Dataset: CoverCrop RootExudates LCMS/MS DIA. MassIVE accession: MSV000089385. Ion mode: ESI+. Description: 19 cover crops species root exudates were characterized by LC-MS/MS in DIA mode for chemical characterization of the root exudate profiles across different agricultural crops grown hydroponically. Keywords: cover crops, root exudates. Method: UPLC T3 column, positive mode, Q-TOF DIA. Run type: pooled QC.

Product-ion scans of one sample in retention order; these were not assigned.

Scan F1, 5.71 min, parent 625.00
479.153[22%], 470.114[23%], 469.111[100%], 279.094[22%], 265.108[14%], 237.077[46%], 201.046[20%], 193.050[20%], 149.024[18%], 84.960[34%]

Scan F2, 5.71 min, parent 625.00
479.153[19%], 470.115[21%], 469.111[100%], 279.095[22%], 265.108[16%], 237.076[46%], 201.047[18%], 193.050[19%], 149.024[16%], 84.960[34%]

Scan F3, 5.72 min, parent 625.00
479.153[25%], 470.114[21%], 469.110[100%], 279.094[31%], 265.108[20%], 240.175[22%], 237.077[51%], 201.047[26%], 193.051[21%], 84.960[49%]

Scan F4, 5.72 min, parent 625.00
479.154[39%], 469.111[100%], 279.094[40%], 265.108[30%], 240.176[34%], 237.077[48%], 201.047[43%], 193.051[24%], 149.023[25%], 84.960[76%]

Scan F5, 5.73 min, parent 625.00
519.350[33%], 479.156[48%], 469.110[71%], 279.094[65%], 265.108[33%], 240.176[37%], 207.067[39%], 201.047[60%], 149.024[34%], 84.960[100%]

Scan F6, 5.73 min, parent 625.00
479.153[39%], 279.094[53%], 276.104[37%], 265.108[35%], 240.176[32%], 207.068[40%], 201.047[53%], 149.023[30%], 97.970[30%], 84.960[100%]

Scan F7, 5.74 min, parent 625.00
575.892[34%], 479.154[40%], 279.095[59%], 276.102[35%], 265.107[35%], 207.065[39%], 201.047[49%], 149.024[37%], 97.969[30%], 84.960[100%]

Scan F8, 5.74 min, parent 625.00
582.323[37%], 479.155[40%], 340.227[45%], 279.094[65%], 276.103[40%], 265.107[40%], 207.067[49%], 201.047[61%], 149.024[58%], 84.960[100%]

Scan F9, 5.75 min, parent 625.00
582.322[58%], 575.893[46%], 435.125[37%], 340.227[57%], 279.094[62%], 229.049[45%], 207.066[53%], 201.047[55%], 149.024[70%], 84.960[100%]

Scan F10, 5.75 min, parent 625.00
582.322[66%], 575.893[40%], 435.126[55%], 340.228[55%], 279.094[54%], 229.048[58%], 207.066[66%], 201.047[49%], 149.024[75%], 84.960[100%]

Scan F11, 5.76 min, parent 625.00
582.322[58%], 435.126[72%], 340.228[44%], 310.180[80%], 279.094[54%], 229.048[84%], 207.065[64%], 201.047[46%], 149.024[83%], 84.960[100%]

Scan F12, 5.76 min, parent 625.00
618.455[28%], 575.892[30%], 435.127[80%], 310.180[100%], 279.094[46%], 229.048[89%], 207.066[60%], 201.047[37%], 149.023[71%], 84.960[71%]

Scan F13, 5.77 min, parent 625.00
575.891[26%], 435.127[95%], 337.178[22%], 310.181[100%], 279.094[37%], 229.048[98%], 207.066[54%], 201.047[33%], 149.024[58%], 84.960[52%]

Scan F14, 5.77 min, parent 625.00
575.893[21%], 435.127[92%], 337.177[18%], 310.181[64%], 279.094[25%], 229.048[100%], 207.065[46%], 201.047[23%], 149.023[47%], 84.960[40%]

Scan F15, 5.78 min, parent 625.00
436.130[18%], 435.126[94%], 315.179[15%], 310.181[32%], 279.094[19%], 229.048[100%], 207.066[44%], 201.047[18%], 149.024[42%], 84.960[33%]

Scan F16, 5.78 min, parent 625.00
575.893[14%], 436.130[19%], 435.127[95%], 310.181[17%], 279.095[15%], 229.048[100%], 207.066[46%], 201.047[14%], 149.024[38%], 84.960[26%]

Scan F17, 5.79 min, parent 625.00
575.893[13%], 436.130[19%], 435.127[95%], 315.179[13%], 279.094[15%], 229.048[100%], 207.066[46%], 201.047[13%], 149.024[34%], 84.960[25%]

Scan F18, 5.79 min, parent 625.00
575.893[15%], 436.131[19%], 435.126[91%], 315.178[13%], 279.094[16%], 229.048[100%], 207.066[44%], 201.047[15%], 149.023[35%], 84.960[26%]

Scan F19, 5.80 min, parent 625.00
575.894[17%], 436.130[19%], 435.126[87%], 315.179[16%], 279.094[20%], 229.048[100%], 207.066[42%], 201.047[20%], 149.024[39%], 84.960[37%]

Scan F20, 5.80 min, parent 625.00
575.893[26%], 435.127[90%], 315.177[23%], 303.207[21%], 279.095[35%], 229.048[100%], 207.066[49%], 201.047[32%], 149.024[41%], 84.960[59%]

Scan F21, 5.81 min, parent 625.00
575.893[46%], 435.127[91%], 303.208[56%], 279.094[58%], 229.048[100%], 221.127[38%], 207.066[55%], 201.047[51%], 149.024[50%], 84.960[98%]

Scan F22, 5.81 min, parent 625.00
575.893[47%], 435.126[56%], 303.207[83%], 279.094[67%], 229.048[58%], 221.128[60%], 207.066[45%], 201.046[57%], 149.024[47%], 84.960[100%]

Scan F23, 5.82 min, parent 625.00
604.333[44%], 575.892[47%], 513.139[49%], 303.207[95%], 279.094[56%], 222.128[48%], 221.128[59%], 201.047[50%], 149.024[46%], 84.960[100%]

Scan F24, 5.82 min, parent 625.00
575.894[54%], 513.137[64%], 435.127[57%], 303.208[86%], 279.094[62%], 229.049[68%], 222.129[63%], 221.127[54%], 201.047[61%], 84.960[100%]

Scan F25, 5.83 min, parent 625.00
513.139[27%], 435.127[35%], 303.208[26%], 279.094[25%], 246.245[32%], 229.048[37%], 222.128[21%], 207.066[22%], 149.023[21%], 84.960[100%]

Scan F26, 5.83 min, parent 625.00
513.137[57%], 435.126[88%], 279.094[40%], 246.243[71%], 244.206[35%], 229.048[100%], 207.065[45%], 201.048[32%], 149.024[45%], 84.960[63%]

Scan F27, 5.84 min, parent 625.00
513.136[31%], 435.127[93%], 279.094[26%], 246.243[65%], 244.206[27%], 229.048[100%], 207.066[44%], 201.047[23%], 149.023[36%], 84.960[44%]

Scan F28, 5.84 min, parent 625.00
513.137[21%], 436.130[18%], 435.127[93%], 279.094[24%], 246.244[54%], 229.048[100%], 207.066[43%], 201.047[23%], 149.024[34%], 84.960[34%]

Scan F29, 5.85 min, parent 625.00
436.130[16%], 435.126[88%], 279.094[21%], 246.243[43%], 229.049[100%], 207.066[40%], 201.047[19%], 149.024[37%], 112.112[14%], 84.960[34%]

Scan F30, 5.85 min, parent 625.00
436.130[16%], 435.127[86%], 285.185[22%], 279.094[22%], 246.243[34%], 229.048[100%], 207.066[44%], 201.047[19%], 149.024[38%], 84.960[35%]
